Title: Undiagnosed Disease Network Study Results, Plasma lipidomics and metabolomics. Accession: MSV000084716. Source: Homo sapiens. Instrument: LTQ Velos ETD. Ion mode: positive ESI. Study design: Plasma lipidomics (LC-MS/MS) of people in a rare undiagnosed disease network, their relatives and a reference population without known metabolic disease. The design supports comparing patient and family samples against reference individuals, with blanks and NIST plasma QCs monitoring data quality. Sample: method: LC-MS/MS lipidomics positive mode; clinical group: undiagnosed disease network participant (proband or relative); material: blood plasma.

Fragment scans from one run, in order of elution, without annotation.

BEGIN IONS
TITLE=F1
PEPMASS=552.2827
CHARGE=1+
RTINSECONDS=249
164.922 10
233.735 6
253.225 6
318.001 6
331.130 42
352.740 7
366.852 6
369.182 7
376.741 7
377.090 15
383.389 7
387.192 80
409.116 21
426.122 6
433.152 100
465.179 86
END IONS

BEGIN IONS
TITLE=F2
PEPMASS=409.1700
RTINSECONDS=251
117.010 1
313.120 2
321.029 1
331.130 11
377.091 11
409.174 100
END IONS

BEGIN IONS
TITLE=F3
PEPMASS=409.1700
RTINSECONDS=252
331.071 55
377.021 100
END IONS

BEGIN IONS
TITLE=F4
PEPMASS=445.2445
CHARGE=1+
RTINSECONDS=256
195.844 3
236.999 4
271.198 20
297.292 7
315.133 8
329.038 11
332.982 5
359.222 4
362.791 3
364.256 4
365.298 4
384.854 32
387.125 17
389.128 4
399.177 15
403.155 10
407.396 7
409.474 45
417.149 9
426.408 9
427.332 100
END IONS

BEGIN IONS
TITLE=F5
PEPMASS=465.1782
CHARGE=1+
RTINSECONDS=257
331.153 5
387.172 65
409.106 45
433.122 100
END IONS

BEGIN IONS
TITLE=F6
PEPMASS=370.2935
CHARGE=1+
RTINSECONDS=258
81.059 13
98.086 5
123.026 100
139.080 4
154.077 37
199.137 23
217.236 10
259.321 3
314.234 4
339.294 6
END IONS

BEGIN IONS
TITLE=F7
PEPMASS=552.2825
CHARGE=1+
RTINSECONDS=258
158.832 5
186.043 6
210.901 6
210.920 6
301.093 6
331.129 48
369.186 7
377.091 15
387.191 73
409.116 19
433.152 100
465.179 92
541.601 6
END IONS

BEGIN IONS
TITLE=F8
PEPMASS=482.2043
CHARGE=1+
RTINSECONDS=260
97.879 6
98.086 6
103.950 6
124.878 7
140.143 100
203.007 10
240.926 7
332.207 8
339.251 46
340.256 13
342.263 30
405.806 6
453.087 17
END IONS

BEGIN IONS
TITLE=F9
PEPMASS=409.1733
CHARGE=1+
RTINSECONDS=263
331.055 57
353.010 6
377.017 100
391.356 5
END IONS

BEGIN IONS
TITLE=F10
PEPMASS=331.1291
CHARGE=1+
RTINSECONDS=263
83.020 13
101.062 5
174.928 81
180.957 7
227.001 10
230.999 44
274.993 100
313.209 3
END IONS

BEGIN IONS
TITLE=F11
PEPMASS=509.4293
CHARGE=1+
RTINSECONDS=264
154.040 28
356.222 100
465.105 6
478.331 30
491.319 9
END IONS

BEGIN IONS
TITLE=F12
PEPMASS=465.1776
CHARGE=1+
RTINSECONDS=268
331.172 5
387.210 66
409.110 22
433.161 100
END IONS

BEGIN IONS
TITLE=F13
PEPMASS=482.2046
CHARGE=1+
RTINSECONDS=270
102.031 6
108.922 7
140.143 100
141.147 10
176.146 7
184.164 7
193.790 7
203.007 23
205.027 7
226.789 8
236.920 7
281.289 6
296.964 7
329.405 6
339.251 16
342.265 26
358.007 7
383.045 11
453.088 27
464.375 8
471.107 9
END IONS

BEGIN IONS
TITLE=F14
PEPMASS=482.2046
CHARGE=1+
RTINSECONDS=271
140.125 15
297.164 3
339.215 3
342.293 8
453.030 11
464.313 12
465.157 100
END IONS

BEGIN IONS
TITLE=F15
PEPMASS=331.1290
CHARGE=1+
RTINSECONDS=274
83.011 14
101.038 5
174.942 81
180.995 9
227.043 8
231.030 42
275.041 100
301.159 3
END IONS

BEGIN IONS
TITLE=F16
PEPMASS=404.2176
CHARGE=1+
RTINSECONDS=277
122.150 7
171.164 8
206.215 14
206.991 14
235.129 11
247.170 14
272.258 10
274.097 8
274.920 9
305.255 12
311.261 9
318.809 9
320.281 9
347.117 22
348.234 36
349.332 14
351.343 22
358.422 27
361.274 13
367.331 7
368.224 24
369.413 23
372.267 10
373.670 16
376.339 11
377.102 14
386.314 100
387.280 66
END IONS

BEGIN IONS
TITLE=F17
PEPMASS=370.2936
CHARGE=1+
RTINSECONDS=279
95.041 3
98.060 9
123.034 100
154.059 31
199.096 21
217.259 6
311.214 4
313.054 4
314.215 16
339.351 7
370.297 92
END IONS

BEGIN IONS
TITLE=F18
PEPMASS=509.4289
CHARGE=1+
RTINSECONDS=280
154.082 27
356.270 100
453.203 11
478.340 28
491.292 6
END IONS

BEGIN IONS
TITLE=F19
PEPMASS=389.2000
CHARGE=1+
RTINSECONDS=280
175.015 7
176.018 5
177.019 4
233.083 3
276.071 3
277.073 6
332.133 31
333.135 100
389.199 15
END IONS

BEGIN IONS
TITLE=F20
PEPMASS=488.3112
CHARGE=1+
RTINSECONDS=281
102.127 100
425.139 8
443.150 8
END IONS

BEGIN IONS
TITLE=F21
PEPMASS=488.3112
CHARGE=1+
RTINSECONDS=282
102.125 100
117.975 8
226.139 5
250.146 17
273.264 5
280.301 6
345.280 9
376.216 8
387.328 7
403.086 14
415.923 20
425.086 15
426.320 17
428.102 18
429.168 16
430.101 15
431.217 8
432.177 26
435.271 7
443.311 7
444.392 17
451.108 5
452.221 8
454.300 5
456.299 13
469.270 11
470.213 49
471.288 45
END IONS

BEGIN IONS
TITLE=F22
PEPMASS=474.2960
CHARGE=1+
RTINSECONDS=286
330.656 3
357.248 3
387.182 100
397.244 3
413.381 4
414.475 3
415.176 5
417.118 4
419.117 4
437.347 6
438.358 11
439.291 6
455.396 11
456.284 12
457.330 17
END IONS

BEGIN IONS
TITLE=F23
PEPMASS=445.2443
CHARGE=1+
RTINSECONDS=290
201.069 3
206.936 4
257.298 5
295.256 5
315.139 4
319.380 3
325.346 3
333.068 8
357.316 6
363.072 10
367.284 6
371.451 3
385.072 10
387.109 7
389.044 7
391.319 10
399.359 10
403.237 5
409.324 17
427.191 100
429.056 12
436.699 4
END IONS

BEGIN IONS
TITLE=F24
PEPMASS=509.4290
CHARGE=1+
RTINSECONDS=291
154.068 27
356.228 100
453.080 10
478.315 27
491.412 5
END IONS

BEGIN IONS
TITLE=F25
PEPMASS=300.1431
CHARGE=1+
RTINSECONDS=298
90.081 21
100.009 17
106.974 4
108.068 5
122.944 6
156.019 5
172.209 7
176.109 49
178.835 4
199.189 37
202.009 4
203.852 5
207.232 11
214.803 13
240.901 10
244.177 75
282.137 39
283.149 100
283.759 4
294.124 4
END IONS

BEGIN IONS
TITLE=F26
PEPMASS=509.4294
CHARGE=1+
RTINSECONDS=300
154.015 30
356.203 100
453.000 6
478.299 28
491.208 9
END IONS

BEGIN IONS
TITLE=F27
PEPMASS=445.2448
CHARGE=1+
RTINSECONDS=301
165.081 8
167.126 7
221.051 5
227.086 9
271.269 6
305.349 4
315.095 11
323.284 4
329.256 4
333.060 19
335.341 8
345.741 4
359.327 7
361.224 4
363.130 11
367.362 4
384.900 19
385.669 5
386.808 11
388.016 6
391.323 10
399.368 15
401.289 14
409.244 43
417.440 7
427.266 100
428.248 4
429.168 34
END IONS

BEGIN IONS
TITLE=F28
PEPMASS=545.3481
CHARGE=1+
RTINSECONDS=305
96.080 100
97.084 31
99.980 4
120.133 5
121.017 5
124.098 5
301.189 5
325.927 5
375.186 5
377.203 7
420.745 5
467.762 5
509.430 42
525.156 5
END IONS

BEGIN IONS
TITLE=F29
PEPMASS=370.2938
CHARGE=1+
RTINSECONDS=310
85.065 3
95.033 4
98.109 12
123.025 100
154.066 48
199.155 28
217.070 10
311.300 9
313.994 4
339.294 7
END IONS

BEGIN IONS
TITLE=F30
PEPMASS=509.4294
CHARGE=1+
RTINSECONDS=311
154.056 27
356.268 100
453.288 8
478.379 28
491.234 8
END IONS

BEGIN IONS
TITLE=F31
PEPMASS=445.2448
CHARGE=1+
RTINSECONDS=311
97.898 29
128.973 30
131.054 28
158.881 28
161.005 28
204.941 43
215.885 29
246.878 29
273.224 31
327.184 32
385.315 41
399.326 53
409.310 94
427.319 100
END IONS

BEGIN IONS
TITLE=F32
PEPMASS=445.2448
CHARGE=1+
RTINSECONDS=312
202.910 4
221.195 5
266.192 6
271.293 4
281.010 4
293.137 8
301.365 4
315.287 6
333.155 19
341.147 4
349.296 8
360.194 5
360.957 5
363.027 15
385.257 21
387.116 11
399.268 19
400.203 7
401.237 4
402.009 4
402.716 6
403.460 6
409.329 49
426.240 10
427.388 100
428.328 10
429.182 27
437.019 4
END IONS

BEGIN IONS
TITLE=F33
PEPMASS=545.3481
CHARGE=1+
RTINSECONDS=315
377.253 4
460.004 4
460.945 4
485.307 4
487.097 4
489.218 3
509.398 100
510.354 5
527.353 14
528.221 5
END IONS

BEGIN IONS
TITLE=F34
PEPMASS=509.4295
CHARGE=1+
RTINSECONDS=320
123.004 3
154.165 30
356.330 100
453.204 11
454.223 3
478.464 28
491.352 6
END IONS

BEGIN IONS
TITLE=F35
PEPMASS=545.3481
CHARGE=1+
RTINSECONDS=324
212.105 4
389.372 5
403.369 7
433.354 3
441.973 3
460.184 7
478.347 4
485.130 4
487.132 5
499.531 3
509.458 100
510.597 4
513.321 7
519.456 4
527.409 21
536.132 8
END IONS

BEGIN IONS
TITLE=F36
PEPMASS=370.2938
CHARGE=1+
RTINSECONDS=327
72.107 3
81.043 12
98.051 11
123.034 100
154.052 43
162.101 3
199.177 27
217.168 10
311.202 9
314.265 3
339.303 7
END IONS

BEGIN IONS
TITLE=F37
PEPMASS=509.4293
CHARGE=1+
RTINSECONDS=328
154.083 31
339.172 4
356.222 100
453.199 15
478.342 31
491.381 5
END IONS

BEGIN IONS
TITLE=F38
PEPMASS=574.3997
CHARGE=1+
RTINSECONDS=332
101.135 11
119.893 12
139.112 29
203.094 13
227.848 12
278.217 15
322.888 13
345.078 11
375.171 100
378.204 13
431.234 87
443.235 12
455.189 28
487.298 24
555.442 28
END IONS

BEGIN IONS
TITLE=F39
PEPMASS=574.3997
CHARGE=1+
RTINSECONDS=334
277.223 20
279.351 18
368.289 11
381.440 10
385.434 12
417.369 14
431.290 38
440.307 13
450.355 10
455.232 10
465.329 12
481.178 27
487.341 100
492.399 10
514.396 26
515.399 9
516.333 16
517.333 15
530.406 12
533.896 9
537.166 15
538.376 19
539.113 15
555.458 81
556.575 91
557.425 65
561.920 14
574.398 100
END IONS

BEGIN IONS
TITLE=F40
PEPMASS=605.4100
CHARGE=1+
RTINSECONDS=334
93.871 41
118.122 82
128.921 50
190.112 48
255.951 42
274.965 47
289.252 100
292.925 39
351.862 51
363.295 55
433.898 42
499.814 45
547.235 89
561.482 47
586.584 55
END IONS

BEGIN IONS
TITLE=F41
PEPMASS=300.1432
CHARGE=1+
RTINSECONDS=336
97.089 9
124.150 7
160.133 6
172.185 8
200.050 10
201.082 9
226.234 13
239.218 22
240.170 29
241.072 36
242.108 7
242.869 7
244.013 7
271.143 4
272.873 19
282.281 62
283.128 100
END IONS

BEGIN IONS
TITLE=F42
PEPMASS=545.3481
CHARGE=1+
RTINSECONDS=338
163.112 3
408.074 5
415.340 5
429.215 6
443.972 4
484.447 4
501.463 5
507.456 5
509.483 100
527.663 6
END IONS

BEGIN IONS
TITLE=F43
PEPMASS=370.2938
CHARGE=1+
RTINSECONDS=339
79.105 5
81.049 10
95.067 4
123.070 100
154.176 35
199.163 33
217.163 11
339.178 12
END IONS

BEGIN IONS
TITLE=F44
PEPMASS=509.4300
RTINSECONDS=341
154.041 26
339.296 4
356.212 100
453.145 33
454.114 7
478.307 30
491.311 8
END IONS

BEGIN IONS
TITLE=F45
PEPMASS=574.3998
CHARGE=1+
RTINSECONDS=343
277.156 12
278.148 8
375.195 17
406.499 7
418.075 6
419.503 7
420.392 6
431.206 31
446.375 7
451.392 24
452.252 33
455.145 8
459.312 5
463.527 9
487.203 100
489.076 6
511.344 7
514.123 13
515.127 15
516.279 13
519.410 11
537.296 8
538.138 7
541.452 7
542.442 12
555.391 43
556.397 76
557.267 39
END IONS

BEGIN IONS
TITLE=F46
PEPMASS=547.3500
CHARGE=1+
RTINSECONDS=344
95.085 62
133.086 100
147.083 30
163.017 29
214.261 31
265.947 36
276.282 35
323.150 50
375.152 52
376.173 47
386.805 31
455.190 52
487.886 30
545.337 43
END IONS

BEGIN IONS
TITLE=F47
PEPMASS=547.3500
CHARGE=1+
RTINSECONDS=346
279.196 11
285.285 7
308.136 5
323.130 9
364.296 5
373.253 15
375.266 5
391.437 7
417.211 7
418.229 5
431.214 8
433.331 10
463.218 6
465.185 6
475.141 9
487.213 25
488.234 8
489.279 8
503.284 4
509.479 31
511.396 28
512.371 9
515.432 9
528.712 43
529.371 100
530.358 95
538.127 26
538.790 18
END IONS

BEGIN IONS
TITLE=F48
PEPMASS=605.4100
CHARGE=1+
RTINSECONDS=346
118.122 54
137.160 18
144.915 19
155.010 69
164.922 25
256.803 21
264.267 27
267.887 21
271.040 20
271.242 32
289.252 100
363.289 56
373.445 21
454.657 25
513.217 20
547.232 75
586.588 48
END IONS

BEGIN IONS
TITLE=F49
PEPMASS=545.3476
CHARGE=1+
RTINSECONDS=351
177.047 14
185.993 22
249.136 7
302.970 14
361.220 5
363.215 14
414.050 14
447.064 17
483.354 15
484.936 20
486.941 15
488.861 6
501.377 8
508.716 6
509.415 100
526.304 17
527.522 85
528.240 6
END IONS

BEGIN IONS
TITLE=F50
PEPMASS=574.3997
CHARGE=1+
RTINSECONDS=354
183.988 3
319.288 5
375.139 5
420.328 8
429.412 3
431.188 30
439.389 3
451.368 14
452.341 20
487.271 100
511.227 3
514.160 4
519.465 4
537.789 3
538.577 4
555.432 28
556.404 32
557.333 6
END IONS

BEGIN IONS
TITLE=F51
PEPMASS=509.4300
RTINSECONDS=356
154.114 20
339.386 5
356.286 71
453.204 100
454.214 16
478.391 20
491.483 5
END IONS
